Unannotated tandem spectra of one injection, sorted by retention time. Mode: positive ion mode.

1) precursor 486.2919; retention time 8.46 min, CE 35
Large, above 50% of base peak: 86.0961; 171.0761; 327.2022; 486.2928 | Medium, 10-50%: 70.0649; 143.1174; 148.1258; 196.8338; 242.1124; 276.1808; 287.7806; 296.1230; 373.2089

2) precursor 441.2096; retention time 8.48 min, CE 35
Large, above 50% of base peak: 70.0648; 296.1237 | Medium, 10-50%: 80.9391; 103.1245; 172.8064; 179.9043; 235.1905; 312.1429; 367.1608; 411.0854

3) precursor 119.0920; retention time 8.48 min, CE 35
Large, above 50% of base peak: 119.0892 | Medium, 10-50%: 58.0649; 59.0682; 59.0727; 60.0760

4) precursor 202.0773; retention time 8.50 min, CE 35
Large, above 50% of base peak: 144.1015; 202.0772 | Small, below 10%: 58.0649; 63.9221; 72.0555; 84.0804; 88.9834; 100.0968; 102.0911; 120.1481

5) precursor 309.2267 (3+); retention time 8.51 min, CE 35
Large, above 50% of base peak: 147.3468; 147.3567; 147.3666; 147.3765; 147.3850; 173.4586; 234.7246; 257.8765; 285.8691; 534.4100; 590.4895; 921.7554 | Medium, 10-50%: 432.4224; 674.0847

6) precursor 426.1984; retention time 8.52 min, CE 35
Large, above 50% of base peak: 70.0648; 183.0762; 254.1128 | Medium, 10-50%: 121.8802; 265.7923; 378.1808; 378.2083

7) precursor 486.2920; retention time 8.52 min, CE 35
Large, above 50% of base peak: 86.0962; 171.0765; 373.2078; 486.2923 | Medium, 10-50%: 105.9114; 140.0934; 143.0335; 232.9518; 235.2285; 236.2953; 325.9285; 460.1507

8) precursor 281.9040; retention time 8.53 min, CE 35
Large, above 50% of base peak: 90.9762; 173.4554; 173.4646 | Medium, 10-50%: 56.7562; 63.4019; 75.8013; 77.7991; 80.4546; 95.6800; 96.1356; 118.4566; 120.2605; 133.6684; 143.9133

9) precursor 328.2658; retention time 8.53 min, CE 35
Large, above 50% of base peak: 75.0257; 93.0362; 98.9839; 117.0724; 304.2301 | Medium, 10-50%: 88.8980; 89.0594; 133.0856; 283.1724; 323.1782

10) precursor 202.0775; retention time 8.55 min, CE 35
Large, above 50% of base peak: 144.1014; 202.0771 | Small, below 10%: 62.0597; 84.0805; 102.0911

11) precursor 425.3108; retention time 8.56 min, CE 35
Large, above 50% of base peak: 246.7249; 277.2602; 324.7345; 351.7374

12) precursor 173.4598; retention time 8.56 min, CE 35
Large, above 50% of base peak: 53.1696; 58.7498; 63.1757; 164.6927; 169.7401; 173.4627 | Medium, 10-50%: 50.1184; 51.1379; 58.5584; 80.7103; 87.3907; 112.2537; 140.9114; 168.5221

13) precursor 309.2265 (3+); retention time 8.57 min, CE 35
Large, above 50% of base peak: 173.4588 | Medium, 10-50%: 97.0052; 140.6222; 149.5677; 149.8720; 166.0461; 174.5067; 228.2597; 232.6830; 236.1300; 505.5106; 592.2120; 887.9656; 905.4991

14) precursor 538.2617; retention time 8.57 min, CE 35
Large, above 50% of base peak: 89.0592; 296.1236; 367.1604; 424.1825 | Medium, 10-50%: 92.9908; 98.1144; 171.0121; 176.8806; 189.8662; 209.2135; 212.7626; 221.2195; 252.9236

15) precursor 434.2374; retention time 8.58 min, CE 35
Large, above 50% of base peak: 434.2372 | Small, below 10%: 99.0069; 173.9364; 215.2629; 281.9154; 335.1685

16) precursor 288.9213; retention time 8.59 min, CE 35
Large, above 50% of base peak: 57.0696; 90.9763; 171.1378 | Medium, 10-50%: 113.9890; 128.8264; 140.0783; 190.1532; 212.9302; 237.7679; 244.9962

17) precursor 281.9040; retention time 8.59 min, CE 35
Large, above 50% of base peak: 87.0438; 90.9763 | Medium, 10-50%: 60.9699; 150.9378; 253.2668; 265.0543

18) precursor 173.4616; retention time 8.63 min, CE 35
Large, above 50% of base peak: 147.3378; 147.3464; 147.3541; 147.3639; 147.3725; 173.4630 | Medium, 10-50%: 51.0888; 77.5697; 77.6219; 84.9536; 121.5635; 130.5323; 147.3817; 165.7953

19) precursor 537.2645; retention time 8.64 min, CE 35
Large, above 50% of base peak: 94.8838; 108.9653; 151.9903; 152.9090; 282.2789; 289.9269

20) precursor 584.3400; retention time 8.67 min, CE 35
Large, above 50% of base peak: 584.3377 | Medium, 10-50%: 155.0807; 169.1329; 211.9793; 220.8307; 240.1342; 254.1484; 268.1641; 330.7831; 380.0157; 394.3471; 414.2336; 427.3798; 447.7831

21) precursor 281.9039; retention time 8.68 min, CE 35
Large, above 50% of base peak: 90.9764 | Medium, 10-50%: 60.0054; 73.0283; 106.9432; 112.0471; 120.1613; 170.0484; 190.1715; 199.9277; 239.0143

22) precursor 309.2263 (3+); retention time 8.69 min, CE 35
Large, above 50% of base peak: 173.4578; 207.6212; 223.8228; 251.8646; 257.8753; 271.0689; 279.5497; 316.4470; 404.9708; 455.5876; 521.7173; 721.0235; 721.2546; 890.1536

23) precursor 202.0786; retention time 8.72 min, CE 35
Large, above 50% of base peak: 202.0772 | Medium, 10-50%: 144.1013 | Small, below 10%: 102.0909; 114.9214; 193.8912

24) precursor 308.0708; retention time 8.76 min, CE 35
Large, above 50% of base peak: 104.9919; 170.0184; 308.0709 | Medium, 10-50%: 59.9336; 86.9022; 103.9355; 129.9589; 137.8481; 181.9109; 223.0501; 261.8068; 280.9198

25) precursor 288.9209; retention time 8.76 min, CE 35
Large, above 50% of base peak: 57.0697; 90.9763; 171.1373 | Medium, 10-50%: 59.9069; 60.9527; 61.0229; 63.9571; 128.9457; 235.0515; 238.1838

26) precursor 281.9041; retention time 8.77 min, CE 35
Large, above 50% of base peak: 90.9763; 145.1271; 148.1169; 176.8162; 260.0858

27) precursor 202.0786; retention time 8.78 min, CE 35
Large, above 50% of base peak: 202.0771 | Medium, 10-50%: 144.1015 | Small, below 10%: 70.0667; 102.0910; 200.0718

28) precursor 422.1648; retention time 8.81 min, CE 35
Large, above 50% of base peak: 422.1649 | Medium, 10-50%: 125.1007; 174.1225; 224.9221; 325.8743; 404.1536

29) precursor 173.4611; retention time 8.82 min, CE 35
Large, above 50% of base peak: 63.9449; 75.9025; 80.9100; 145.8480

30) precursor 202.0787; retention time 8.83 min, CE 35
Large, above 50% of base peak: 202.0772 | Small, below 10%: 87.1044; 98.0682; 102.0913; 102.9575; 110.0003; 130.0781; 144.1013

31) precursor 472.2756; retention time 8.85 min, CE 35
Large, above 50% of base peak: 72.0803; 81.0010; 86.0962; 96.0812; 110.0523; 148.9729; 171.0760; 213.8429; 240.1339; 247.0519; 305.8725; 472.2756

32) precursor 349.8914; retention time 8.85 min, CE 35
Large, above 50% of base peak: 90.9762 | Medium, 10-50%: 83.0652; 120.0802; 149.0718; 150.1264; 252.9966; 281.9037; 291.9240

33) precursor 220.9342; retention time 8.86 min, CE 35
Large, above 50% of base peak: 90.9763 | Medium, 10-50%: 74.9192; 76.0378; 91.0415; 145.8253; 173.0019

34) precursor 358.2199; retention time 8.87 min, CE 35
Large, above 50% of base peak: 342.9446; 358.2193 | Medium, 10-50%: 62.0594; 335.4156

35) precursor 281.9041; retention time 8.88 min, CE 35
Large, above 50% of base peak: 90.9763 | Medium, 10-50%: 90.9791; 131.0863; 150.0150; 208.1785; 275.0378

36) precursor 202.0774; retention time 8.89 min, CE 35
Large, above 50% of base peak: 202.0771 | Small, below 10%: 60.9032; 62.9143; 77.9438; 102.0910; 108.8750; 180.1106

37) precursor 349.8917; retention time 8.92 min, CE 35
Large, above 50% of base peak: 90.9762 | Medium, 10-50%: 83.9743; 147.1343; 151.0959; 234.2365; 281.9048; 309.8172

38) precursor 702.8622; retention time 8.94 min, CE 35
Large, above 50% of base peak: 226.9526 | Medium, 10-50%: 90.9769; 158.9648; 362.9289; 430.9167 | Small, below 10%: 226.9325; 294.9405

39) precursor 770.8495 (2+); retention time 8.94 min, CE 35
Large, above 50% of base peak: 226.9509; 430.9128 | Medium, 10-50%: 158.9636; 362.9258; 498.8999 | Small, below 10%: 173.4568; 294.9382; 566.8862; 634.8746; 770.8484

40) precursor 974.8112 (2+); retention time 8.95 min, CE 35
Large, above 50% of base peak: 226.9509; 430.9131 | Medium, 10-50%: 158.9636; 362.9259; 498.9004; 566.8865; 634.8741; 702.8613 | Small, below 10%: 294.9382; 770.8477; 838.8336; 906.8209; 974.8049

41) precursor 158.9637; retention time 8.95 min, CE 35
Large, above 50% of base peak: 90.9763 | Small, below 10%: 62.9815

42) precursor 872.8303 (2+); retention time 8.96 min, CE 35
Large, above 50% of base peak: 226.9509 | Medium, 10-50%: 158.9636; 173.4607; 362.9261; 430.9138; 498.9010; 566.8875; 634.8749; 702.8631; 770.8506; 838.8364 | Small, below 10%: 294.9384; 906.8212; 974.8110

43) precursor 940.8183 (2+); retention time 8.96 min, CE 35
Large, above 50% of base peak: 226.9510 | Medium, 10-50%: 158.9637; 173.4597; 362.9260; 430.9132; 498.9005; 566.8869; 634.8744; 702.8618; 770.8481; 906.8211 | Small, below 10%: 838.8340; 974.8066; 1042.7977

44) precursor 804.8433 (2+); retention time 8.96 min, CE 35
Large, above 50% of base peak: 226.9509 | Medium, 10-50%: 158.9636; 362.9261; 430.9136; 498.9012; 566.8873; 634.8755; 702.8622 | Small, below 10%: 147.3568; 173.4584; 294.9381; 770.8501; 838.8378; 906.8230

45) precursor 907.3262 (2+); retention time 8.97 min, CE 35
Large, above 50% of base peak: 226.9509 | Medium, 10-50%: 158.9636; 362.9258; 430.9131; 498.9003; 566.8865 | Small, below 10%: 173.4541; 173.4637; 294.9382; 431.9167; 634.8738; 702.8613; 770.8472; 838.8350

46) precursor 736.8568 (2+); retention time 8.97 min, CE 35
Large, above 50% of base peak: 226.9508 | Medium, 10-50%: 158.9635; 173.4546; 173.4642; 362.9259; 430.9132; 498.9013; 566.8876; 634.8744 | Small, below 10%: 695.4314; 702.8635; 770.8486; 1119.6750; 1331.7377

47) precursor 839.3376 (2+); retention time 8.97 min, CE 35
Large, above 50% of base peak: 226.9510; 430.9131 | Medium, 10-50%: 158.9637; 362.9260; 498.9003; 566.8867 | Small, below 10%: 147.3554; 227.9544; 294.9385; 363.9279; 431.9167; 634.8742; 702.8593; 770.8457

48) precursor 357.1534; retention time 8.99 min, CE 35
Large, above 50% of base peak: 357.1526 | Small, below 10%: 80.8818; 90.9764; 103.0244; 112.1289; 137.0572; 149.9678; 153.0629; 244.8463; 265.7760; 266.0968; 296.2939

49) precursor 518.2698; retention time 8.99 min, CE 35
Large, above 50% of base peak: 518.2700 | Small, below 10%: 146.1758; 234.7700; 323.9518; 380.4479; 410.9200

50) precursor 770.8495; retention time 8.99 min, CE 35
Large, above 50% of base peak: 226.9509 | Medium, 10-50%: 90.9763; 158.9636; 362.9259; 430.9132 | Small, below 10%: 294.9380; 498.9012; 634.8743

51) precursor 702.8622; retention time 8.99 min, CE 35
Large, above 50% of base peak: 226.9508 | Medium, 10-50%: 90.9763; 158.9636; 362.9257; 430.9127 | Small, below 10%: 294.9382

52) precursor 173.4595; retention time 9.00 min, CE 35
Large, above 50% of base peak: 53.2341; 80.6825; 97.9867; 173.4571 | Medium, 10-50%: 51.3464; 61.2274; 65.4142; 67.8752; 70.2889; 152.8307

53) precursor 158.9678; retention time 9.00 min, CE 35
Large, above 50% of base peak: 90.9763 | Small, below 10%: 147.3519; 147.3624

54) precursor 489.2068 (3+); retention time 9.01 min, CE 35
Large, above 50% of base peak: 489.2062 | Medium, 10-50%: 173.4557; 173.4649; 216.9221; 226.9512; 476.9962; 937.3758; 1348.8625 | Small, below 10%: 310.4667; 435.6023; 471.1984; 527.8975; 571.1024; 1159.7634

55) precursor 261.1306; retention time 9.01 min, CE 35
Large, above 50% of base peak: 261.1302 | Medium, 10-50%: 103.0126; 128.0903; 142.9963

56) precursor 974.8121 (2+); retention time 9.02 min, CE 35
Large, above 50% of base peak: 226.9510 | Medium, 10-50%: 158.9637; 362.9258; 430.9131; 498.9001; 566.8866; 634.8741; 702.8610 | Small, below 10%: 294.9382; 770.8486; 838.8322; 906.8199; 974.8102; 1042.7987

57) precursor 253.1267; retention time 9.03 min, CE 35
Large, above 50% of base peak: 98.9838; 253.1266 | Medium, 10-50%: 75.0046; 156.9507; 160.0801; 237.7971

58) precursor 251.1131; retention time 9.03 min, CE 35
Large, above 50% of base peak: 173.4586 | Medium, 10-50%: 59.0489; 98.9838; 251.1133 | Small, below 10%: 76.5171; 145.4802; 149.7185; 235.5481

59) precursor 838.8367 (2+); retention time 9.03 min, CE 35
Large, above 50% of base peak: 226.9510; 430.9134 | Medium, 10-50%: 158.9637; 362.9260; 498.9005; 566.8871 | Small, below 10%: 294.9381; 634.8744; 702.8619; 770.8475

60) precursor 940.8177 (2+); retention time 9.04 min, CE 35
Large, above 50% of base peak: 226.9510 | Medium, 10-50%: 158.9635; 173.4634; 362.9262; 430.9131; 498.9006; 566.8859; 702.8665; 838.8359; 906.8229 | Small, below 10%: 462.0704; 770.8541; 771.8715; 884.1218

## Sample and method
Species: Homo sapiens
Acquired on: Obitrap ID-X Tribrid
This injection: time: 872 days post-mortem; material: tibial bone; decomposition stage: Skeletonised; clinical group: deceased body donor; method: HILIC, positive ESI, metabolomics
Dataset: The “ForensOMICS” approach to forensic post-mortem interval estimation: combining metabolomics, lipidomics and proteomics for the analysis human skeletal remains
